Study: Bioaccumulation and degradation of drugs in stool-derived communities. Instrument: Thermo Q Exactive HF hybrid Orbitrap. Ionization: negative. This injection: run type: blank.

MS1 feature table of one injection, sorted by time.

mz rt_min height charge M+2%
337.862 2.42 3.9e4 - -
554.753 2.42 3.5e4 - -
112.992 2.42 3.2e4 - -
90.999 2.42 2.3e4 - -
367.863 2.43 8.0e4 - -
191.928 2.43 7.6e4 - -
188.912 2.43 4.8e4 - -
233.971 2.43 3.5e4 - -
311.169 2.43 3.3e4 - -
339.200 2.43 2.3e4 - -
286.951 2.43 2.4e5 - -
210.931 2.43 1.5e5 - -
252.994 2.43 6.3e4 - -
168.980 2.43 4.3e4 - -
256.019 2.43 3.9e4 - -
237.949 2.43 3.9e4 - -
115.003 2.43 2.8e4 - -
125.005 2.43 2.5e4 - -
155.874 2.43 2.2e4 - -
370.012 2.44 2.3e5 1 -
413.120 2.44 1.9e5 - -
301.018 2.44 1.5e5 - -
293.993 2.44 1.5e5 - -
281.967 2.44 1.3e5 - -
235.954 2.44 1.2e5 - -
300.029 2.44 1.2e5 - -
447.955 2.44 1.1e5 - -
283.964 2.44 9.9e4 - -
288.947 2.44 8.7e4 - -
497.937 2.44 7.5e4 - -
515.943 2.44 5.8e4 - -
290.942 2.44 4.5e4 - -
385.986 2.44 3.8e4 - -
209.934 2.44 3.8e4 - -
290.989 2.44 3.5e4 - -
104.999 2.44 2.6e4 - -
112.014 2.44 2.6e4 - -
237.036 2.44 2.1e4 - -
224.081 2.45 1.4e5 - -
210.969 2.45 9.6e4 - -
